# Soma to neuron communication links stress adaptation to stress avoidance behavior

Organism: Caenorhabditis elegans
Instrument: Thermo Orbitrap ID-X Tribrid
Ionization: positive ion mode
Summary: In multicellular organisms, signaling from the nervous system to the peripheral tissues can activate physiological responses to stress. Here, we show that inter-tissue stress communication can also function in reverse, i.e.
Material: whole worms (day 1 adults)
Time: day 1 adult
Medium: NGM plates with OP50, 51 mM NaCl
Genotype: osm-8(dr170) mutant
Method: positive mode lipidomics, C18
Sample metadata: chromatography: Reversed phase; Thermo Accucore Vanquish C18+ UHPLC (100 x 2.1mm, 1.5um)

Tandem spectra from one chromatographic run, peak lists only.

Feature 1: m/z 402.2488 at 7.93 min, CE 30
strong (>30%): 88.112 88.500 102.128 106.165 118.216 137.512 153.293 199.429 256.369

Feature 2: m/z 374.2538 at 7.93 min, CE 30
strong (>30%): 59.060 70.955 74.097 88.112 160.013 251.018

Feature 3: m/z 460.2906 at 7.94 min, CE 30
strong (>30%): 57.937 59.061 88.112 119.086 159.065 383.316
medium (5-30%): 243.738

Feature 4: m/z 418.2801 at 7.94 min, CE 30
strong (>30%): 88.112
medium (5-30%): 59.060 61.938 62.886 67.986

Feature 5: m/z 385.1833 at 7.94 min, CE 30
strong (>30%): 64.438 80.384 88.112 91.511 97.065 99.207 132.757 213.545

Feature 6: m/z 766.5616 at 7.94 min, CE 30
strong (>30%): 184.073
weak (<5%): 88.112

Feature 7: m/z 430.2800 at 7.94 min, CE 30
strong (>30%): 66.931 88.112
medium (5-30%): 54.945 56.915 120.949

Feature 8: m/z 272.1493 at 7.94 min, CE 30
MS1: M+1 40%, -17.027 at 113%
strong (>30%): 107.947 109.101 111.044 123.117 167.106 195.138 209.116 237.180

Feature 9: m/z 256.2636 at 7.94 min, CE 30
strong (>30%): 256.263
medium (5-30%): 56.987 216.207 223.885

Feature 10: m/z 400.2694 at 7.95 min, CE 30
strong (>30%): 59.060 88.112 93.096 102.128

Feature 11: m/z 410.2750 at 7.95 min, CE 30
strong (>30%): 55.402 77.411 82.583 120.486 156.029 341.455 385.100

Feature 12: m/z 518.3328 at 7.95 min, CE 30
strong (>30%): 59.060 88.112 152.083 281.122 314.863 486.831

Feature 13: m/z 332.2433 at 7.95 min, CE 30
strong (>30%): 88.112 98.086 143.165 169.086

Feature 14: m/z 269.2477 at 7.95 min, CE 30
strong (>30%): 88.974 99.121 162.759 216.664

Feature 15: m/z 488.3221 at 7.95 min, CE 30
strong (>30%): 88.112 97.950 113.894 231.942 355.025 388.021

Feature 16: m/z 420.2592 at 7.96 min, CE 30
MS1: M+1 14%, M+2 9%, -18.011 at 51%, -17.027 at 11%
strong (>30%): 59.060 88.112 113.060 410.971 418.071

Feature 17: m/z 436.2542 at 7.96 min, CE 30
strong (>30%): 149.023
medium (5-30%): 71.086 161.100 167.034 195.241

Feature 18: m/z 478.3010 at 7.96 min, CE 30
strong (>30%): 88.112
medium (5-30%): 59.060 99.044 450.949

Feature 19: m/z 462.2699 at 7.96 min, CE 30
strong (>30%): 88.112 97.065 102.128 149.981 286.307
medium (5-30%): 414.254

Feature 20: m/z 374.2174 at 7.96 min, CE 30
strong (>30%): 62.966 88.112 102.128 146.183

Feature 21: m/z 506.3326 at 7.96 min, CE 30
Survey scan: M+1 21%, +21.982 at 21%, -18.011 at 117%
strong (>30%): 88.112
medium (5-30%): 56.652 57.471 63.436 97.311 215.452 237.268

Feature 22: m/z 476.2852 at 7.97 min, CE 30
strong (>30%): 88.112 102.128 196.029 376.758 440.507

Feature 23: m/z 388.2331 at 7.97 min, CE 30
strong (>30%): 88.112
medium (5-30%): 151.861 166.208 204.965 243.042

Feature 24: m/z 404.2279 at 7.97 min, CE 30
strong (>30%): 55.571 55.703 75.791 88.112 262.389 399.156
medium (5-30%): 260.726

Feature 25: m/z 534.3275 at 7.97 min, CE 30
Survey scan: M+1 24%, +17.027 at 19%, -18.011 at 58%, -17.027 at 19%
strong (>30%): 60.096 354.928

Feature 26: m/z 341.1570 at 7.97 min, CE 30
strong (>30%): 68.970 187.801 237.735 245.908 341.156

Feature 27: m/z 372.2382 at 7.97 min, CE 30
strong (>30%): 88.112
medium (5-30%): 61.902

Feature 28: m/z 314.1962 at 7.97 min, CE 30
strong (>30%): 85.496 88.112 94.365 114.789 146.420 213.203 300.573 303.049

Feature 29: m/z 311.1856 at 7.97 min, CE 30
strong (>30%): 67.303 98.920 114.889 124.787 180.355

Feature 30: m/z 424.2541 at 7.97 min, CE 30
strong (>30%): 54.013 127.747

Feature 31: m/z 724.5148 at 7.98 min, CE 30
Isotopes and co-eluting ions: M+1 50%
strong (>30%): 119.085
medium (5-30%): 129.055 133.065

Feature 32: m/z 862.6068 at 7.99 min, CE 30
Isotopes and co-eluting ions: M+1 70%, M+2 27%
strong (>30%): 184.073

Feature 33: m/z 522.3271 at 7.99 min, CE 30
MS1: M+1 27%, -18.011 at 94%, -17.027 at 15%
strong (>30%): 71.288 88.112 123.080 127.583 400.979

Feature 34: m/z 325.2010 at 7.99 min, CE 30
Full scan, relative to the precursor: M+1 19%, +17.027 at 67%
strong (>30%): 62.909 68.015 138.023

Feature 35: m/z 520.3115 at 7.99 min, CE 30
strong (>30%): 88.112 252.934 274.992 485.137

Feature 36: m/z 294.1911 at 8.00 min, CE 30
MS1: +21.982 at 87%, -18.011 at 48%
strong (>30%): 85.503 98.602 109.729 243.311

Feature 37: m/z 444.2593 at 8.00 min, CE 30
strong (>30%): 88.112 92.063 299.987
medium (5-30%): 73.899

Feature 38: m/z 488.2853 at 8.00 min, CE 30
strong (>30%): 52.060 56.417 59.471 65.482 72.234 88.112 129.390 144.608 343.827

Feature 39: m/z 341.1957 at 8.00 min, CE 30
strong (>30%): 64.808 72.752 76.217 81.930 97.066 99.194 209.078 265.695

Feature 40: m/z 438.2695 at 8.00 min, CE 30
strong (>30%): 81.749 89.060 89.277 105.758 115.075

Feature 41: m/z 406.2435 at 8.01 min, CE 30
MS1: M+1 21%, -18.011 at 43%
strong (>30%): 63.349 88.112 94.068 139.432 151.422 178.976 238.446

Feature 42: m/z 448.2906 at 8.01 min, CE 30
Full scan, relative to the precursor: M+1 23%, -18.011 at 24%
strong (>30%): 88.112
medium (5-30%): 250.906 367.916 412.096

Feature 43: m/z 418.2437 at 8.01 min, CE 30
strong (>30%): 54.732 63.140 88.112 144.571 282.084

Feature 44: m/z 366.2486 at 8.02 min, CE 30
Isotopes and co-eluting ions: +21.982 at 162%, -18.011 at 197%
strong (>30%): 56.996 57.910 58.045 66.896 82.052 99.081 101.059 113.116 122.143 130.953 137.079 145.038 153.923 159.818 168.909 178.012 182.843 183.168 210.115 212.906 231.763 241.255 254.253 268.283 314.947 332.274 336.913 345.374

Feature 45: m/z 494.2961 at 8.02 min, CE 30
strong (>30%): 53.354 56.814 64.122 98.642 181.481 387.496

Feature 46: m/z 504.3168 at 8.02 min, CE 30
strong (>30%): 59.060 88.112 132.891 173.830 240.863

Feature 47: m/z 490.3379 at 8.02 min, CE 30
strong (>30%): 88.112
medium (5-30%): 53.448 67.548 73.299 117.208 163.786 244.101

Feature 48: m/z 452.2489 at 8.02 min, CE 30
strong (>30%): 77.710 89.060 109.477 126.441 158.085 239.147

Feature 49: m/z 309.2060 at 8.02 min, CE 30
strong (>30%): 68.174 68.854 79.350 83.645 117.104 139.688

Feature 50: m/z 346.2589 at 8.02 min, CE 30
strong (>30%): 84.014 88.112 102.316 108.525 191.213

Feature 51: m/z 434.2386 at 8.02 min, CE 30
strong (>30%): 59.061 88.112 97.065 152.890 335.314 339.134
